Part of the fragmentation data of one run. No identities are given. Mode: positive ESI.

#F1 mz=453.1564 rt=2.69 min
79.020=100;
129.066=8;
135.044=16;
145.100=15;
159.119=10;
171.116=29;
203.107=29;
207.117=8;
213.092=60;
265.121=12;
315.159=10;
329.138=73;
329.171=23;
375.182=16

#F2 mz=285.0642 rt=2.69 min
98.977=69;
109.024=50;
134.976=40;
152.064=36;
152.990=68;
158.999=36;
195.000=37;
203.038=65;
211.055=45;
213.092=55;
237.030=38;
242.055=64;
269.051=43;
270.052=100

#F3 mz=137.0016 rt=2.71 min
76.998=10;
77.988=25;
86.003=30;
86.993=100;
87.929=4;
95.009=97;
95.999=68;
97.005=17;
99.969=4;
104.014=50;
105.008=6;
108.004=5;
116.005=6;
125.012=9

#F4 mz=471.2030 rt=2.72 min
79.020=77;
119.086=11;
121.102=24;
159.117=63;
173.132=16;
205.122=13;
223.151=15;
243.139=13;
269.153=15;
297.151=25;
315.160=52;
329.175=100;
330.181=23;
375.181=34

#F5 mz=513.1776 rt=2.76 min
79.020=100;
80.023=3;
159.117=5;
171.117=16;
199.112=3;
203.106=5;
237.126=2;
265.124=3;
283.132=7;
301.144=6;
329.139=60;
330.142=9;
375.145=6;
453.155=3

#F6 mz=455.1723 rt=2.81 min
79.021=100;
80.024=5;
119.052=6;
159.023=4;
159.116=8;
173.134=22;
239.128=4;
285.148=9;
303.158=14;
313.145=7;
331.157=49;
332.167=9;
377.162=5;
397.128=13

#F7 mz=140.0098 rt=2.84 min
79.006=17;
80.988=14;
88.992=19;
95.009=17;
97.008=53;
99.003=100;
109.009=16;
110.009=22;
115.017=21;
118.995=13;
119.015=15;
123.994=16;
124.965=63;
127.955=18

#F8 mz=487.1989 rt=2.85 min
79.020=32;
131.083=8;
157.100=7;
159.116=7;
161.133=13;
197.132=22;
201.090=10;
271.170=7;
285.148=10;
317.173=42;
335.185=19;
363.179=100;
364.187=16;
429.161=9

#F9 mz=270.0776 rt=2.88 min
79.020=15;
86.004=22;
95.009=100;
104.015=45;
116.005=55;
118.000=10;
125.012=30;
134.979=37;
145.104=8;
146.008=17;
152.989=27;
170.999=14;
212.993=10;
263.096=9

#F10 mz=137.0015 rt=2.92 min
77.987=19;
78.992=15;
86.002=37;
86.936=5;
86.993=75;
87.992=11;
94.935=4;
95.008=100;
95.998=69;
104.014=23;
105.013=4;
105.045=6;
106.998=5;
125.012=18

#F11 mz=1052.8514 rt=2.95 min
95.049=2;
201.091=3;
281.117=7;
327.123=3;
357.104=5;
364.109=100;
365.112=10;
367.116=20;
373.109=4;
375.114=12;
419.106=4;
536.174=24;
536.675=16;
537.180=5

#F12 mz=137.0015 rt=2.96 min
74.011=6;
77.987=54;
86.003=33;
86.937=5;
86.993=100;
94.987=5;
95.008=84;
95.999=54;
97.005=7;
104.014=46;
116.006=30;
118.003=6;
120.965=9;
125.011=12

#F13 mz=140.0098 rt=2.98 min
76.961=21;
79.001=29;
80.994=20;
87.998=17;
88.992=38;
94.974=16;
97.006=42;
99.005=100;
106.958=19;
109.974=47;
110.012=25;
113.037=34;
117.011=22;
124.970=93

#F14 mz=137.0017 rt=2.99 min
77.989=21;
78.990=4;
80.011=5;
86.003=18;
86.992=79;
87.997=5;
95.008=100;
95.999=90;
97.003=6;
99.003=10;
104.015=45;
116.006=8;
116.996=5;
125.010=9

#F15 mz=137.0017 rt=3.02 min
76.996=3;
77.989=21;
78.994=5;
86.002=28;
86.992=69;
87.993=4;
90.964=3;
95.009=96;
95.998=100;
103.974=3;
104.014=26;
107.002=3;
116.005=16;
125.010=11

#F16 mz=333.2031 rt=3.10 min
101.948=6;
121.074=5;
134.015=4;
150.959=6;
155.983=5;
158.955=7;
179.896=5;
194.913=8;
269.080=5;
273.138=8;
291.152=13;
313.187=7;
315.193=24;
333.203=100

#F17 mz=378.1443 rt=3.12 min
83.049=3;
91.054=33;
179.045=5;
216.045=4;
229.050=4;
269.096=7;
296.106=9;
307.097=5;
308.097=4;
334.083=7;
335.089=3;
336.106=10;
360.155=3;
378.147=100

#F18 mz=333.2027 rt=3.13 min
79.020=18;
101.948=12;
130.072=17;
131.016=9;
150.063=9;
161.886=11;
176.908=16;
201.088=10;
204.045=11;
274.055=12;
314.960=10;
315.159=9;
315.197=45;
333.202=100

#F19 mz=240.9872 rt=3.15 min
71.952=5;
84.960=100;
86.956=6;
102.970=8;
134.979=10;
138.999=6;
140.001=5;
152.990=15;
157.001=5;
162.973=24;
170.998=11;
179.024=6;
180.985=34;
198.994=36

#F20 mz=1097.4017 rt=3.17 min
381.132=100;
382.135=18;
383.138=2;
399.143=5;
739.276=15;
740.281=6

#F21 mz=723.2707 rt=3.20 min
365.137=43;
366.142=8;
381.111=100;
382.115=18;
383.109=4;
383.149=4

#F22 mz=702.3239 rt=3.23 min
177.090=18;
183.117=13;
185.133=13;
189.055=14;
211.115=10;
229.121=18;
251.143=61;
253.158=20;
279.139=14;
297.148=100;
298.153=17;
343.156=57;
344.158=11;
360.182=52

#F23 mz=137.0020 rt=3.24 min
76.996=12;
77.988=11;
80.012=9;
86.002=46;
86.993=67;
87.930=14;
88.000=9;
95.009=100;
95.999=63;
98.998=9;
102.953=8;
104.016=43;
120.963=8;
125.012=11

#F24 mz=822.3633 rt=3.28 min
159.117=18;
197.096=9;
203.106=21;
211.112=7;
251.143=22;
253.160=70;
254.163=11;
297.150=100;
298.152=17;
299.166=38;
343.156=78;
344.158=11;
420.200=30;
421.203=9

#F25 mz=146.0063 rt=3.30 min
77.985=84;
86.005=39;
86.992=47;
90.946=16;
95.007=66;
95.995=33;
104.012=100;
105.980=43;
118.076=32;
124.991=44;
136.901=19

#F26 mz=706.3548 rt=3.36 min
109.101=3;
121.101=14;
159.117=2;
205.123=6;
253.159=9;
271.170=2;
281.152=3;
299.165=100;
300.168=14;
301.175=2;
345.171=24;
346.174=3;
362.198=32;
363.200=4

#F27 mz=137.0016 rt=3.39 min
77.988=28;
86.002=28;
86.993=56;
87.929=5;
87.997=16;
92.055=7;
95.008=100;
96.000=55;
97.003=16;
100.937=5;
104.013=28;
108.011=5;
116.006=19;
125.011=10

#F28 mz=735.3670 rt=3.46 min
217.021=2;
247.046=2;
273.073=2;
367.160=3;
368.154=5;
369.169=100;
370.169=15;
371.182=27;
386.146=2;
387.175=7;
388.163=2;
389.194=30;
390.198=2;
407.197=2

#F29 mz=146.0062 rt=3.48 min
70.950=14;
72.930=24;
77.985=12;
86.003=36;
86.994=57;
87.091=12;
89.900=18;
90.948=21;
95.010=100;
95.997=40;
106.923=18;
120.965=13;
134.918=33;
135.923=20

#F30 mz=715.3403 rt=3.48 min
137.982=5;
157.010=3;
244.110=6;
309.099=4;
367.153=14;
367.254=10;
368.151=7;
368.243=4;
369.170=100;
370.172=20;
370.274=6;
371.174=5;
497.716=3;
695.065=4

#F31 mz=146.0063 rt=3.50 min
70.957=43;
70.979=14;
72.928=22;
86.004=16;
86.998=19;
90.930=13;
90.971=14;
95.009=100;
95.999=75;
97.007=19;
102.955=19;
104.015=27;
109.987=13;
134.919=27

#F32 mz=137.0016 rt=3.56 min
76.996=9;
77.987=19;
85.984=5;
86.005=11;
86.992=55;
87.986=5;
87.998=8;
95.009=72;
95.999=100;
97.004=20;
103.964=5;
104.015=52;
116.006=6;
125.009=5

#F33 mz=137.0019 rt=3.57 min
76.996=9;
77.987=41;
78.013=5;
78.991=5;
86.003=35;
86.992=94;
95.009=97;
95.041=5;
95.999=100;
97.003=8;
104.014=62;
116.006=11;
118.992=6;
120.965=8

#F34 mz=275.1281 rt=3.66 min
117.064=15;
141.069=12;
143.017=8;
147.034=13;
173.060=88;
186.065=8;
188.086=100;
189.054=15;
201.091=45;
202.096=8;
216.077=8;
231.101=90;
243.107=12;
275.131=30

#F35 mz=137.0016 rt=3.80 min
76.997=13;
77.990=12;
78.014=7;
78.981=5;
86.003=23;
86.993=86;
95.010=100;
95.998=46;
97.001=12;
104.015=56;
108.007=10;
116.006=15;
116.995=7;
120.942=8

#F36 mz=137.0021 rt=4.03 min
77.000=7;
77.987=41;
78.014=12;
81.996=9;
86.003=35;
86.992=80;
87.999=8;
89.978=7;
95.009=89;
95.999=100;
97.005=9;
99.004=10;
99.998=8;
104.013=33

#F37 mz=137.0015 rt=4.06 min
77.987=41;
78.989=10;
85.981=12;
86.003=79;
86.992=84;
87.096=9;
87.929=7;
95.011=100;
95.999=95;
96.954=6;
104.015=12;
116.008=10;
122.081=10

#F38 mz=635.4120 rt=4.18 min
119.086=23;
135.118=27;
145.100=42;
147.118=29;
159.116=20;
161.132=21;
173.097=52;
173.131=31;
201.127=60;
205.123=17;
219.139=31;
229.121=51;
247.135=100;
499.343=75

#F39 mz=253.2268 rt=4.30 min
71.061=19;
98.930=3;
109.098=5;
137.934=4;
149.923=4;
155.875=4;
160.938=4;
170.918=5;
170.998=4;
175.903=4;
184.934=6;
200.767=5;
215.027=5;
253.229=100

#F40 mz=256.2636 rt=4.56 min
82.064=4;
91.055=8;
93.070=8;
100.076=4;
105.045=14;
105.070=11;
107.087=5;
117.077=8;
133.962=4;
152.966=9;
178.948=5;
187.151=4;
194.105=4;
256.265=100

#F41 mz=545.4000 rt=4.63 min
81.063=3;
95.084=2;
99.079=2;
119.086=7;
122.097=2;
147.114=2;
148.021=2;
163.150=2;
193.196=3;
202.182=2;
399.176=2;
503.293=3;
528.474=3;
545.404=100

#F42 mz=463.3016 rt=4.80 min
95.086=6;
107.968=3;
109.101=3;
145.102=3;
153.065=4;
175.151=3;
188.931=3;
196.980=3;
235.129=3;
297.095=3;
334.163=3;
351.179=12;
435.287=3;
463.306=100

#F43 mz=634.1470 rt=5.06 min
73.043=1;
93.042=1;
150.105=1;
228.029=2;
282.049=1;
282.274=1;
286.005=1;
287.009=2;
342.040=1;
359.074=1;
374.090=1;
402.753=1;
619.386=1;
634.155=100

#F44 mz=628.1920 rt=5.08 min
73.046=20;
91.057=36;
167.056=21;
223.064=68;
225.042=85;
226.041=23;
281.051=15;
283.029=17;
285.009=67;
299.062=100;
355.071=100;
356.070=17;
359.032=22;
371.102=43

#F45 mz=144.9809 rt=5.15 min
121.945=14;
121.966=100;
131.958=8

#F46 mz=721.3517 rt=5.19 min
163.073=2;
197.115=2;
242.924=3;
344.352=2;
365.313=2;
397.174=4;
414.119=2;
544.289=2;
555.371=2;
587.295=3;
607.348=3;
620.481=3;
628.902=2;
721.357=100

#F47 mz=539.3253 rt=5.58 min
179.981=10;
190.897=7;
211.247=8;
282.277=25;
283.284=14;
371.163=36;
372.174=12;
389.179=10;
441.217=24;
497.230=13;
497.283=100;
499.279=36;
500.277=14;
539.329=38

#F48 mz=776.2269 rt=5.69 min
73.046=21;
91.057=29;
167.056=27;
223.066=38;
225.044=81;
285.010=57;
286.008=15;
299.061=100;
300.064=22;
355.071=82;
359.029=37;
371.102=43;
429.089=23;
445.124=15

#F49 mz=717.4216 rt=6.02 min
137.097=7;
151.113=17;
193.161=7;
194.167=3;
228.150=2;
243.140=2;
441.220=12;
442.223=2;
497.206=3;
497.281=100;
498.285=23;
499.285=3;
682.752=2;
717.430=61

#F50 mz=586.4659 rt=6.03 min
71.083=23;
88.038=24;
100.038=32;
102.054=30;
118.047=13;
142.050=41;
160.062=40;
190.071=50;
232.080=18;
254.181=20;
302.197=23;
414.325=75;
474.343=18;
586.471=100

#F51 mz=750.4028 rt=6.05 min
147.115=2;
331.146=4;
333.070=2;
387.207=2;
487.184=2;
653.325=3;
693.353=14;
694.357=8;
695.356=5;
709.264=2;
709.383=100;
710.386=35;
711.384=28;
712.387=4

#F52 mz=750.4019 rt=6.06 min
147.118=3;
331.149=4;
333.068=3;
387.209=3;
487.187=2;
521.229=2;
653.326=3;
693.356=15;
694.354=6;
695.351=5;
709.385=100;
710.388=37;
711.386=32;
712.388=3

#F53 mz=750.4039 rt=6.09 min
331.149=4;
333.077=3;
387.215=2;
471.148=2;
487.182=6;
653.319=3;
693.347=15;
694.356=7;
695.355=7;
696.355=2;
709.382=100;
710.387=39;
711.382=32;
712.383=5

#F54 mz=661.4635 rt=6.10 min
158.962=1;
161.062=2;
163.002=1;
276.941=1;
291.239=1;
307.079=1;
326.096=1;
351.004=1;
437.214=8;
438.217=1;
549.350=14;
550.343=5;
608.034=1;
661.469=100

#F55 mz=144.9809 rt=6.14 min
90.925=4;
98.951=18;
103.954=2;
121.966=100;
122.975=5;
124.033=4;
131.962=18

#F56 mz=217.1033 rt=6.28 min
91.054=21;
92.901=5;
94.899=10;
98.892=9;
106.961=13;
109.923=11;
112.908=12;
135.928=8;
144.986=10;
153.937=16;
155.952=12;
161.096=14;
185.115=7;
217.107=100

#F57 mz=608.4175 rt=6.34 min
83.083=1;
162.013=1;
162.054=2;
190.900=2;
225.005=1;
252.175=1;
275.128=2;
280.259=1;
283.255=1;
305.002=2;
306.894=1;
336.838=1;
459.997=2;
608.424=100

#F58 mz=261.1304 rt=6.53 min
79.019=9;
89.038=5;
107.048=5;
115.964=8;
146.079=10;
154.950=6;
160.072=6;
164.978=6;
171.114=12;
191.984=5;
207.165=7;
228.894=7;
238.002=6;
261.132=100

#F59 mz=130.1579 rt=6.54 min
86.940=6;
113.965=12;
119.976=11;
130.160=100

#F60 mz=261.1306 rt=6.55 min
105.033=6;
105.070=9;
107.050=8;
124.051=5;
128.061=5;
129.068=5;
152.949=5;
154.953=10;
156.966=9;
173.083=5;
179.110=8;
232.996=7;
246.079=5;
261.130=100

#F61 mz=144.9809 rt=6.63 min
98.952=16;
103.958=4;
108.944=2;
116.971=2;
121.967=100;
123.968=8;
131.962=13

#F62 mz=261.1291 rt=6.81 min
79.021=6;
107.049=4;
109.063=5;
146.074=4;
152.985=4;
165.092=4;
170.996=4;
172.992=4;
175.992=4;
178.000=4;
188.088=6;
194.014=12;
210.883=4;
261.132=100

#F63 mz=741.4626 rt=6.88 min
251.047=7;
327.081=20;
383.141=38;
384.143=8;
439.206=67;
440.209=14;
495.269=99;
496.272=27;
551.331=53;
552.333=14;
607.396=69;
608.398=20;
663.459=100;
664.460=33

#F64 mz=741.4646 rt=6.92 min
147.115=11;
327.084=13;
383.143=64;
439.206=79;
440.211=14;
495.266=86;
496.269=20;
551.333=57;
552.336=14;
607.391=76;
608.398=15;
663.459=100;
664.462=23;
685.439=12

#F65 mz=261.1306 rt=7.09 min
105.038=4;
133.026=3;
147.084=3;
149.040=4;
154.035=3;
155.055=3;
170.997=8;
179.115=4;
189.003=6;
189.089=10;
204.104=7;
238.884=3;
246.075=4;
261.131=100

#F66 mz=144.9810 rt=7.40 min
98.950=20;
121.964=100;
122.969=4;
131.959=16

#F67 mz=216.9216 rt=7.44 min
80.948=97;
90.977=100;
148.984=44

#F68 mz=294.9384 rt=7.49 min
90.977=100;
123.115=6;
158.963=52;
226.945=21;
255.933=12

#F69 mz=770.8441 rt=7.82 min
90.977=52;
140.043=3;
158.965=61;
226.952=100;
289.914=3;
294.946=7;
362.924=23;
380.733=3;
415.205=3;
430.914=25;
551.274=4;
634.885=4;
705.012=4;
735.989=4

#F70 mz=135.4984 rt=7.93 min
70.958=10;
77.985=23;
79.026=13;
85.999=43;
86.994=36;
90.862=8;
90.946=81;
95.009=100;
95.997=69;
100.942=19;
104.016=73;
107.041=13;
108.958=75;
116.907=10

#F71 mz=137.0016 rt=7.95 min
76.998=15;
77.987=34;
78.994=5;
86.003=36;
86.993=90;
87.999=11;
95.009=100;
95.998=66;
97.004=9;
104.014=57;
106.999=8;
116.007=34;
116.997=3;
125.011=17

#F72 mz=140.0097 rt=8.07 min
78.997=33;
86.993=7;
90.990=11;
97.007=100;
99.003=48;
104.957=7;
106.956=9;
109.014=7;
110.008=12;
117.017=9;
119.015=9;
120.984=15;
124.967=19;
127.952=11

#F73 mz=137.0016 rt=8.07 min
76.998=8;
77.988=28;
78.988=6;
86.002=17;
86.993=76;
87.928=8;
95.009=100;
95.045=4;
95.999=76;
97.002=11;
98.998=5;
104.014=48;
116.006=27;
125.010=12

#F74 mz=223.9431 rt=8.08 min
72.935=20;
79.021=15;
90.946=19;
118.924=15;
120.941=14;
134.957=100;
136.950=17;
145.988=11;
150.949=18;
151.955=16;
152.968=66;
154.948=22;
155.025=35;
168.959=15

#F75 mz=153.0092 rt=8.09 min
72.937=18;
78.996=35;
79.021=17;
90.948=47;
97.008=100;
101.015=13;
104.992=13;
108.959=16;
108.990=15;
122.968=12;
123.007=14;
140.980=20;
141.016=25;
141.988=17

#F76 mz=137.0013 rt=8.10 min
74.013=6;
76.998=10;
77.987=33;
78.989=6;
86.002=37;
86.992=100;
87.994=6;
95.009=82;
95.999=84;
97.004=19;
102.952=6;
104.014=48;
116.008=19;
125.014=11

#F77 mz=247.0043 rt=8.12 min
90.903=10;
125.002=17;
140.996=24;
143.013=48;
143.984=31;
153.894=17;
157.015=5;
159.006=100;
168.917=20;
168.990=30;
171.904=35;
186.929=55;
187.002=65;
204.939=8

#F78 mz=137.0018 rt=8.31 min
77.988=33;
86.003=42;
86.991=68;
87.933=13;
87.998=11;
95.009=100;
95.999=54;
96.999=29;
102.951=12;
104.015=72;
111.003=9;
116.007=14;
118.001=13;
125.010=22

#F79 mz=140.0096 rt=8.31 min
78.994=26;
80.994=30;
86.986=13;
88.973=7;
88.993=23;
97.010=100;
99.003=37;
104.014=11;
106.010=8;
110.986=11;
117.014=14;
124.964=54;
125.007=8;
125.976=11

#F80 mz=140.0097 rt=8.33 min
78.995=20;
80.996=9;
97.009=100;
99.001=35;
99.992=6;
104.958=5;
106.954=5;
110.011=8;
111.973=6;
115.019=6;
117.015=14;
118.011=7;
120.026=8;
125.974=7

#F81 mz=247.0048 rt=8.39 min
90.903=12;
97.007=15;
124.999=13;
127.985=7;
141.000=24;
143.013=57;
143.983=42;
153.892=17;
159.008=100;
161.013=7;
168.992=30;
171.906=30;
186.928=44;
187.003=68

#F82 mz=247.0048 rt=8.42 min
90.902=14;
125.001=27;
140.998=29;
143.013=45;
143.983=36;
153.896=14;
159.007=100;
168.918=36;
168.991=52;
171.904=26;
186.928=56;
187.003=75;
189.919=10;
204.941=6

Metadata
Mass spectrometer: Maxis II HD Bruker q-TOF
Run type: standard
Dataset: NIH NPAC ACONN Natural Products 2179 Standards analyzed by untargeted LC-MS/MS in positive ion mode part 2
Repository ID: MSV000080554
